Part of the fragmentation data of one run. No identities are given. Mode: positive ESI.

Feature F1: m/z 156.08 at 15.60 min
51.0045; 37 | 53.0390; 24 | 73.0448; 100 | 120.0620; 29 | 121.0460; 70 | 138.0726; 22

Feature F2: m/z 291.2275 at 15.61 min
60.0810; 38 | 87.0441; 80 | 146.1176; 100

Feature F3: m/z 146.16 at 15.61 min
58.0654; 4 | 60.0810; 51 | 87.0440; 100

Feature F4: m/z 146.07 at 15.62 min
58.0654; 4 | 60.0810; 54 | 87.0440; 100

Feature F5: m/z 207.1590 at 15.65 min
53.0026; 7 | 55.0546; 36 | 57.0702; 58 | 83.0855; 8 | 89.0597; 100 | 101.0961; 18 | 107.0704; 12 | 133.0860; 3

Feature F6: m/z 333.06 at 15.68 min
53.0390; 7 | 55.0294; 4 | 81.0335; 46 | 82.0400; 4 | 94.0400; 6 | 110.0349; 13 | 119.0353; 9 | 137.0459; 100

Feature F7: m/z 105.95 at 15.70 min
54.0423; 9 | 60.0446; 47 | 64.9275; 100 | 88.0756; 8

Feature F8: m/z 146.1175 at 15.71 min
58.0654; 5 | 60.0811; 52 | 87.0441; 100 | 146.1176; 41

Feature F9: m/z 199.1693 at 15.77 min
53.0026; 11 | 55.0546; 22 | 69.0700; 100 | 83.0855; 4 | 111.1168; 33

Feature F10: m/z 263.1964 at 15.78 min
58.0654; 3 | 60.0811; 47 | 87.0441; 82 | 146.1176; 100

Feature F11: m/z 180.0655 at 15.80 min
51.0234; 5 | 53.0390; 35 | 56.9652; 8 | 77.0385; 3 | 81.0335; 3 | 95.0492; 9 | 105.0336; 100

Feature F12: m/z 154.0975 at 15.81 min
68.0496; 11 | 83.0604; 5 | 95.0604; 100 | 112.0870; 14 | 136.0870; 5 | 154.0976; 8

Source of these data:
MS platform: Q Exactive
Study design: Reference metabolite standards were measured by pHILIC and HILIC LC-MS and MS/MS for metabolite identification. Standards were split into three mixtures to limit solubility, co-elution and isomer problems.
Material: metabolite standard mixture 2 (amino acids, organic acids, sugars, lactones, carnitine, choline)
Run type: standard
Method: MS/MS fragmentation, positive mode
Project: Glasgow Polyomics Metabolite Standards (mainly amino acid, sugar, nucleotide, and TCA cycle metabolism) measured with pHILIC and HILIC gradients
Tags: Metabolite Standards, Reference Compounds, Amino acids, Sugars, TCA cycle intermediates, pHILIC
MassIVE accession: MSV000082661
